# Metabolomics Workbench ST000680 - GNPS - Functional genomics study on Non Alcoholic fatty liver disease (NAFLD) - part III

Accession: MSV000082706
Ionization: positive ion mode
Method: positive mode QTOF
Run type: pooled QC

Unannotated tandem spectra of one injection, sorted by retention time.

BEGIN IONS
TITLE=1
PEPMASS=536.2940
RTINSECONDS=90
104.1077 2
369.2823 2
447.3774 2
465.3756 3
477.2243 17
483.3766 2
501.3928 17
518.4092 2
519.4022 9
536.2985 100
END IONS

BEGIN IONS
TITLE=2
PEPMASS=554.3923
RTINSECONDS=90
184.0730 16
478.3291 7
496.3406 100
554.3950 15
END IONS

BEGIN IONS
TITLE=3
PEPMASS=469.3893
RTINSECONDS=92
291.2305 8
349.1671 3
349.3457 6
367.3575 10
397.3448 6
405.3727 4
415.3573 50
433.3681 57
451.3788 12
469.3844 100
END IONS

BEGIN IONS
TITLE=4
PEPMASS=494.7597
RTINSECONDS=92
173.1310 17
184.0745 62
295.2206 34
440.3546 41
476.3854 14
477.3575 100
477.3876 79
END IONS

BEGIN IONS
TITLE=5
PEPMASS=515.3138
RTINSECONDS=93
104.1079 6
162.9474 2
313.2790 2
419.1894 2
419.2460 2
431.1845 3
478.2661 2
478.3311 10
485.7765 5
515.3121 100
END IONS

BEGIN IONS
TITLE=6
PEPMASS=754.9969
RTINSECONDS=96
184.0719 6
459.2479 18
478.3316 6
496.3385 76
518.3194 100
754.9940 41
END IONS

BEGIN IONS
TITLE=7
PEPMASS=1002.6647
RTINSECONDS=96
459.2536 1
478.3327 1
496.3392 7
518.3223 5
534.2961 3
991.6704 31
992.6790 1
1002.6581 100
END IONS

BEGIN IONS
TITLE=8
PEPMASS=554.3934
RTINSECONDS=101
184.0726 11
478.3294 7
496.3402 100
554.3935 15
END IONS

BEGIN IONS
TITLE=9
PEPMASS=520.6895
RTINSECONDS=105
104.1069 32
184.0727 95
460.2391 14
460.2586 16
461.2575 100
496.3481 29
502.3343 43
502.3777 13
503.4126 13
518.3286 24
END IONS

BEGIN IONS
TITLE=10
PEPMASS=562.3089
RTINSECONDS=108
104.1072 2
502.2214 1
502.2759 2
503.2442 15
527.3978 1
527.4063 1
545.4325 2
560.5124 1
562.3149 100
END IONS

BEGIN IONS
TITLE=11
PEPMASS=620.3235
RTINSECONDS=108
104.1060 3
184.0736 4
321.2125 3
445.2077 3
457.1956 2
457.2212 1
501.2309 3
504.2788 6
560.3047 11
620.3232 100
END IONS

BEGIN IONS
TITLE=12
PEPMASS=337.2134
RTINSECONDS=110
59.0623 100
89.0604 5
133.0837 4
134.0851 5
151.0935 20
152.1006 10
319.1924 5
319.2639 4
320.2889 23
337.2130 66
END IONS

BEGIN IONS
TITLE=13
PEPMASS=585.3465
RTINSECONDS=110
171.1494 12
251.1933 22
252.2014 15
297.2437 14
307.2087 9
343.1906 16
361.2371 48
550.4467 25
568.4604 23
585.3492 100
END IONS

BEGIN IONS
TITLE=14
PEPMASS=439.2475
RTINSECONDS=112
135.0825 6
207.1021 4
263.1278 9
319.1949 100
320.2021 4
379.2163 18
379.2533 5
422.3458 5
439.2493 67
END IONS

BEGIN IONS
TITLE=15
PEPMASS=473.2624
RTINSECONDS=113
58.8923 1
59.0621 13
405.3320 1
413.2845 1
420.3573 3
438.3616 4
456.3348 2
456.3544 1
473.2632 100
END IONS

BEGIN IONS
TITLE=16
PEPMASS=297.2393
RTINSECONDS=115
122.0325 10
149.0229 100
150.0257 98
205.0887 15
206.0867 21
279.2200 6
280.1627 41
280.2617 11
297.2383 78
END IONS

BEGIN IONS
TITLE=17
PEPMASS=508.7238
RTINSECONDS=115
86.0972 21
104.1081 53
184.0683 38
277.2272 38
319.2801 20
367.2882 32
490.3516 50
491.2902 69
491.3598 100
492.3461 38
END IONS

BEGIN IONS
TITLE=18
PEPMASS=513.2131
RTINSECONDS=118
184.0737 11
185.0749 3
186.0796 8
263.1651 4
442.3867 3
457.1512 100
478.4071 4
495.3623 4
496.4108 4
513.2167 52
END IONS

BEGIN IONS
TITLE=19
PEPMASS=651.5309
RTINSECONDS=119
59.0624 6
184.0723 4
185.0760 1
201.0815 1
219.1739 7
547.3295 2
595.2372 3
595.2562 5
595.2902 5
651.5312 100
END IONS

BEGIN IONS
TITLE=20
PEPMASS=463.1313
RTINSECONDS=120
149.0433 6
207.0292 31
223.0626 59
267.0008 17
281.0507 100
297.0815 36
355.0699 29
371.1011 39
445.1230 12
463.1356 19
END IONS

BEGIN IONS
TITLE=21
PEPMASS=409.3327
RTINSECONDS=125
57.0729 3
150.0360 3
191.1032 4
233.1436 3
279.1780 3
355.3090 4
391.3272 7
391.3468 3
392.2477 5
409.3286 100
END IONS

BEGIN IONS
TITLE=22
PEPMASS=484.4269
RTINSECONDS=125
89.0603 24
133.0876 31
177.1118 20
283.0470 26
283.1755 53
284.1798 86
285.0454 31
285.1814 99
467.1296 37
467.3861 100
END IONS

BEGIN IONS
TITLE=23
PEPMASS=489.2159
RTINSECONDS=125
147.0203 9
175.0144 3
241.0638 3
321.0279 27
377.0901 82
433.1544 100
489.2176 67
END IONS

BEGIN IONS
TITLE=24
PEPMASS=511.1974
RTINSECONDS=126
104.1091 6
105.1098 2
125.0009 2
184.0728 23
185.0761 7
455.1363 52
493.3495 15
511.1980 100
END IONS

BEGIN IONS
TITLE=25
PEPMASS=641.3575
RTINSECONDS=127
59.0627 2
111.0932 63
153.1428 9
363.2896 8
531.2764 4
581.3389 10
641.3649 100
END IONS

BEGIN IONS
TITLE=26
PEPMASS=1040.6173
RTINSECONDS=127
184.0732 3
508.3792 12
509.3837 12
510.3568 100
1040.6062 17
END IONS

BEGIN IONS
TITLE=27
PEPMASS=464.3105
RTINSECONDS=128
88.1132 9
171.1385 13
223.0643 9
224.0659 10
281.0481 9
282.0516 18
292.2981 19
298.0813 8
372.1014 7
464.3130 100
END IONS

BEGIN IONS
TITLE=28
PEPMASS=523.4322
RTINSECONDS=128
59.0642 7
104.1114 10
184.0723 30
185.0702 10
450.1510 13
463.3140 13
487.4056 13
505.3502 30
505.4232 37
523.4300 100
END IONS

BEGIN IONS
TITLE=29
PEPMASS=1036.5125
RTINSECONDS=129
119.0859 3
397.2032 5
411.1751 3
531.2740 100
547.2697 4
548.2980 55
1036.5081 36
END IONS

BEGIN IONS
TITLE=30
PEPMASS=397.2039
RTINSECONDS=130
119.0846 45
133.0653 6
135.0786 4
196.1242 4
217.1208 4
263.1234 10
263.1353 4
296.2006 10
380.3329 5
397.2020 100
END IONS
